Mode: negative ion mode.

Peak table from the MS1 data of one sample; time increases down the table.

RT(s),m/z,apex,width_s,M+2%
833,485.283,4.4e1,7,-
833,197.802,1.2e1,2,-
833,164.840,7.1e0,6,-
834,117.926,3.8e1,5,-
834,170.833,2.7e1,7,-
834,136.895,2.2e1,5,-
835,136.890,2.5e1,8,-
835,125.893,8.1e0,5,-
835,783.421,4.1e0,4,-
835,216.852,1.9e1,4,-
835,429.805,7.1e0,8,-
836,113.930,1.1e1,8,-
836,162.835,8.5e0,3,-
836,867.437,3.0e0,4,-
837,174.831,1.3e1,5,-
837,176.861,1.0e1,8,-
837,309.174,5.8e0,6,-
837,157.936,7.1e0,2,-
838,101.934,1.3e1,7,-
838,713.178,1.0e1,5,-
838,145.928,8.1e0,3,-
838,126.932,5.1e0,4,-
838,368.777,4.1e0,4,-
839,447.254,2.3e1,4,-
839,144.925,2.1e1,24,-
839,174.864,1.9e1,5,-
839,118.926,1.1e1,4,-
839,180.851,7.1e0,4,-
839,155.872,3.0e0,4,-
839,182.871,4.1e0,4,-
840,216.858,1.6e1,3,-
840,125.872,9.2e0,5,-
840,183.862,6.9e0,4,-
841,161.861,8.8e0,4,-
841,210.827,8.1e0,7,-
842,737.400,1.4e1,3,-
842,118.931,1.4e1,6,-
843,293.187,1.4e1,3,-
843,290.767,9.1e0,4,-
843,162.835,6.6e0,5,-
844,128.928,9.1e0,7,-
845,485.287,3.1e1,9,-
845,777.495,1.1e1,4,-
845,325.188,3.9e1,10,-
845,200.856,2.7e1,8,-
845,125.927,2.5e1,18,-
845,136.889,2.1e1,7,-
845,926.231,7.1e0,4,-
846,146.930,6.1e0,3,-
847,158.935,4.1e0,2,-
847,170.834,2.5e1,14,-
847,737.446,1.2e1,3,-
847,162.840,8.9e0,5,-
849,485.281,2.6e1,4,-
849,144.921,2.2e1,11,-
850,200.859,2.9e1,5,-
850,102.944,1.6e1,6,-
850,128.931,9.1e0,7,-
851,199.850,3.1e1,6,-
851,168.838,2.0e1,7,-
851,925.230,8.5e0,3,-
851,793.469,1.3e1,4,-
852,118.904,7.1e0,5,-
852,447.249,1.8e1,4,-
852,113.926,1.7e1,11,-
852,137.011,1.6e1,14,-
852,831.411,6.1e0,5,-
853,195.813,9.1e0,4,-
853,713.195,1.6e1,5,-
854,293.178,1.8e1,10,-
854,112.984,1.8e1,6,-
854,101.934,1.7e1,6,-
854,208.827,1.2e1,7,-
854,272.797,9.9e0,2,-
854,174.867,1.6e1,3,-
854,326.183,1.1e1,5,-
854,183.861,1.0e1,4,-
854,153.871,8.1e0,6,-
855,485.278,2.7e1,6,-
856,172.868,1.6e1,5,-
857,775.484,8.1e0,6,-
857,112.987,1.5e1,4,-
857,197.853,8.9e0,6,-
857,311.162,8.1e0,3,-
857,141.919,5.1e0,4,-
858,200.854,3.3e1,2,-
858,102.934,1.8e1,6,-
859,199.855,3.5e1,7,-
859,421.228,2.2e1,4,-
859,777.500,1.8e1,5,-
859,272.792,1.7e1,3,-
859,172.829,1.5e1,8,-
859,201.860,1.1e1,4,-
859,183.856,6.8e0,4,-
860,405.274,3.2e1,3,-
860,823.476,1.2e1,4,-
861,270.873,1.0e1,3,-
862,137.007,1.6e1,8,-
862,184.861,1.3e1,3,-
862,178.865,7.1e0,6,-
862,137.012,1.8e1,7,-
862,118.930,1.6e1,13,-
863,485.289,3.0e1,4,-
863,172.866,9.2e0,6,-
863,170.838,2.2e1,5,-
864,447.254,1.8e1,8,-
864,114.933,2.4e1,8,-
865,216.857,1.7e1,3,-
865,135.898,1.1e1,10,-
865,199.856,3.6e1,5,-
865,653.267,1.6e1,5,-
865,102.938,1.4e1,5,-
865,353.204,1.3e1,5,-
865,174.828,7.4e0,10,-
866,118.927,1.8e1,4,-
866,128.929,7.1e0,4,-
866,397.234,7.6e0,3,-
867,112.988,1.5e1,7,-
867,142.947,8.1e0,5,-
868,274.790,1.1e1,5,-
868,465.331,1.0e1,4,-
869,236.821,6.1e0,5,-
869,272.795,1.2e1,3,-
869,123.904,7.1e0,5,-
869,173.869,6.7e0,4,-
870,823.473,9.2e0,5,-
870,200.855,3.2e1,7,-
871,451.331,7.1e0,5,-
871,136.893,3.1e1,27,-
871,189.855,9.2e0,6,-
872,125.930,2.7e1,22,-
872,123.907,8.1e0,5,-
873,178.865,1.1e1,4,-
874,101.932,2.7e1,13,-
874,174.863,2.1e1,7,-
874,421.235,1.9e1,6,-
875,485.286,3.0e1,10,-
875,821.463,3.6e1,10,-
875,713.184,1.6e1,5,-
875,129.933,6.1e0,4,-
876,714.166,9.1e0,4,-
877,293.179,1.7e1,5,-
877,200.854,2.7e1,3,-
877,839.463,8.1e0,4,-
878,421.225,2.3e1,17,-
878,172.826,1.4e1,11,-
878,272.796,1.1e1,13,-
878,700.443,4.1e0,4,-
878,655.410,3.5e1,6,-
878,778.492,1.2e1,4,-
878,406.275,1.1e1,5,-
879,174.866,2.7e1,5,-
879,682.306,1.4e1,7,-
880,125.927,3.2e1,6,-
880,210.817,6.2e0,6,-
880,113.928,2.0e1,13,-
880,168.835,1.5e1,7,-
881,777.480,1.5e1,3,-
881,197.806,1.0e1,5,-
881,141.922,6.1e0,3,-
881,125.931,3.0e1,4,-
881,201.855,1.1e1,8,-
882,409.242,2.0e1,4,-
882,823.467,1.7e1,5,-
882,145.921,7.1e0,3,-
884,406.264,1.2e1,6,-
884,777.470,1.9e1,4,-
885,114.937,2.7e1,5,-
885,234.822,1.7e1,4,-
885,118.925,1.4e1,4,-
885,120.900,9.5e0,4,-
885,397.222,1.1e1,6,-
885,699.522,9.1e0,6,-
885,481.337,6.1e0,4,-
885,104.926,5.9e0,3,-
886,112.986,2.1e1,22,-
886,326.191,1.6e1,13,-
886,542.726,9.1e0,2,-
886,114.934,1.4e1,3,-
887,125.926,3.2e1,4,-
887,176.858,1.4e1,6,-
887,339.210,8.1e0,6,-
887,174.867,2.3e1,3,-
888,765.457,2.2e1,4,-
888,102.941,1.9e1,4,-
888,189.854,1.2e1,6,-
889,153.869,7.1e0,5,-
889,1151.299,4.1e0,4,-
890,293.183,3.6e1,7,-
890,136.889,3.1e1,8,-
890,272.782,1.3e1,3,-
890,169.877,7.1e0,3,-
891,102.930,1.5e1,4,-
891,421.229,2.3e1,6,-
891,486.277,1.1e1,5,-
893,406.274,1.6e1,5,-
894,719.572,5.1e0,3,-
895,213.866,5.6e0,4,-
895,123.905,1.4e1,13,-
896,995.520,8.1e0,7,-
897,101.934,2.9e1,7,-
897,114.938,2.8e1,4,-
897,112.985,2.4e1,9,-
897,137.012,1.2e1,3,-
897,172.832,1.2e1,8,-
897,343.723,6.5e0,5,-
897,283.782,8.1e0,3,-
898,293.178,3.8e1,8,-
898,806.484,2.5e1,6,-
899,485.288,3.2e1,5,-
899,713.170,1.9e1,7,-
899,234.821,1.6e1,3,-
899,145.925,1.2e1,10,-
899,174.866,3.5e1,46,-
899,172.869,1.6e1,6,-
900,421.225,2.1e1,4,-
900,123.902,1.2e1,5,-
900,805.488,3.1e1,10,-
901,833.403,5.6e0,2,-
902,118.924,2.5e1,6,-
902,197.857,1.5e1,7,-
903,218.848,1.5e1,4,-
903,284.796,6.1e0,4,-
903,274.792,2.0e1,9,-
903,234.819,1.8e1,6,-
904,216.858,4.0e1,9,-
904,172.865,1.9e1,8,-
904,153.876,8.5e0,3,-
905,141.924,8.9e0,4,-
905,210.824,1.6e1,5,-
906,967.571,2.7e1,5,-
906,272.792,2.2e1,16,-
906,125.930,3.7e1,3,-
906,619.257,3.3e1,4,-
907,136.893,4.4e1,5,-
907,290.785,1.5e1,4,-
907,759.474,4.5e1,6,-
907,299.782,2.0e1,3,-
907,316.783,1.3e1,4,-
907,172.829,7.3e0,5,-
908,325.184,4.4e1,15,-
908,805.475,2.8e1,6,-
909,807.500,4.5e1,7,-
909,713.198,1.8e1,3,-
909,274.790,3.8e1,8,-
909,197.860,2.2e1,3,-
909,824.460,1.4e1,4,-
909,118.900,1.4e1,5,-
909,326.177,1.3e1,4,-
910,808.482,2.6e1,5,-
910,169.878,1.5e1,5,-
910,485.287,3.6e1,8,-
910,114.936,2.8e1,17,-
911,713.169,2.3e1,8,-
911,396.266,1.5e1,4,-
911,113.926,2.7e1,22,-
911,925.245,2.2e1,3,-
911,310.744,1.4e1,4,-
912,421.231,2.7e1,14,-
912,113.929,3.5e1,6,-
912,283.780,1.8e1,7,-
912,294.186,9.1e0,4,-
913,201.857,2.5e1,10,-
913,1023.305,1.0e1,4,-
914,485.287,3.4e1,6,-
914,118.926,3.0e1,6,-
914,406.270,2.8e1,12,-
914,198.860,1.4e1,3,-
914,125.899,1.0e1,9,-
915,851.509,1.8e1,4,-
915,741.457,1.1e1,6,-
916,925.222,2.5e1,4,-
916,308.749,2.2e1,7,-
917,176.857,1.3e1,4,-
917,184.867,2.4e1,4,-
917,374.714,2.3e1,5,-
917,267.789,1.5e1,5,-
917,183.858,1.2e1,6,-
918,112.986,3.5e1,23,-
918,274.791,3.4e1,5,-
918,407.268,1.2e1,5,-
919,637.141,9.1e0,3,-
919,592.260,1.0e1,3,-
920,176.860,1.6e1,5,-
920,813.464,1.1e1,4,-
921,714.182,1.9e1,4,-
921,591.261,2.9e1,7,-
921,190.860,1.3e1,6,-
922,141.932,1.3e1,5,-
922,395.263,2.0e1,9,-
922,241.804,9.9e0,5,-
923,114.935,4.5e1,25,-
923,290.787,2.2e1,5,-
923,925.210,2.1e1,4,-
923,118.902,1.1e1,4,-
923,275.803,8.1e0,3,-
924,807.482,1.9e1,5,-
925,136.891,3.3e1,8,-
925,421.231,1.7e1,6,-
925,383.714,1.3e1,3,-
926,310.748,1.7e1,8,-
926,705.463,1.2e1,5,-
926,217.854,2.0e1,9,-
927,837.494,2.5e1,4,-
927,838.481,1.1e1,5,-
927,277.783,9.7e0,4,-
928,308.748,2.2e1,5,-
929,485.292,2.7e1,8,-
929,234.822,2.2e1,11,-
929,793.530,1.9e1,3,-
929,201.859,3.4e1,3,-
929,926.248,1.9e1,5,-
929,218.829,1.5e1,4,-
930,118.927,3.5e1,16,-
930,184.864,2.9e1,21,-
930,714.186,1.1e1,7,-
930,299.779,2.7e1,6,-
930,208.828,2.6e1,13,-
930,388.707,9.1e0,5,-
931,136.896,3.8e1,4,-
931,287.783,1.5e1,12,-
931,691.515,8.6e0,3,-
931,458.662,8.1e0,4,-
931,759.467,4.2e1,8,-
931,406.272,2.7e1,7,-
931,925.223,2.3e1,5,-
931,141.932,1.2e1,5,-
932,274.791,4.3e1,5,-
932,483.343,1.4e1,10,-
933,627.438,2.8e1,7,-
933,201.851,2.9e1,5,-
934,645.532,1.1e1,3,-
934,372.710,1.1e1,6,-
935,374.715,2.5e1,6,-
935,141.924,1.0e1,4,-
936,113.927,4.5e1,24,-
936,172.868,1.5e1,4,-
937,189.851,9.1e0,6,-
937,406.277,2.5e1,4,-
937,183.857,1.4e1,4,-
938,926.226,1.4e1,7,-
938,821.529,9.7e0,4,-
938,218.820,1.7e1,5,-
939,697.497,1.5e1,6,-
939,791.496,3.6e1,6,-
939,381.277,3.6e1,5,-
939,118.926,2.6e1,6,-
940,381.281,3.6e1,4,-
940,274.790,3.4e1,4,-
940,925.238,2.2e1,3,-
940,120.900,7.0e0,4,-
941,136.893,4.5e1,31,-
941,683.490,1.2e1,4,-
941,299.778,2.4e1,6,-
941,118.931,2.0e1,4,-
941,599.386,2.0e1,4,-
942,210.818,1.9e1,5,-
942,197.862,1.9e1,6,-
942,102.935,1.9e1,16,-
942,374.715,1.7e1,4,-
942,341.714,1.4e1,6,-
942,360.721,1.0e1,5,-
942,406.273,2.8e1,5,-
943,471.339,1.2e1,4,-
943,208.827,2.0e1,7,-
943,685.524,1.1e1,4,-
944,118.899,1.2e1,6,-
944,763.574,2.1e1,4,-
944,390.699,1.4e1,7,-
944,407.262,1.1e1,4,-
944,290.794,9.4e0,4,-
945,627.424,1.3e1,5,-
945,531.136,1.0e1,5,-
945,114.934,3.2e1,11,-
945,406.280,2.6e1,4,-
945,102.934,1.9e1,5,-
945,392.689,1.0e1,6,-
945,805.645,9.1e0,4,-
946,174.863,2.4e1,11,-
946,481.334,1.7e1,5,-
946,960.601,1.3e1,4,-
946,125.900,1.0e1,4,-
946,141.922,8.1e0,5,-
946,185.863,8.3e0,5,-
947,272.792,2.5e1,5,-
947,183.856,1.4e1,4,-
948,274.791,3.0e1,4,-
948,118.901,1.2e1,5,-
949,713.181,3.1e1,4,-
949,299.784,2.3e1,8,-
950,293.176,3.5e1,9,-
950,357.163,2.9e1,8,-
950,406.265,2.5e1,4,-
950,833.507,2.4e1,5,-
950,400.712,1.0e1,4,-
951,263.167,2.0e1,10,-
951,135.895,1.2e1,4,-
952,113.927,4.5e1,13,-
952,851.497,1.1e1,6,-
952,217.857,1.8e1,3,-
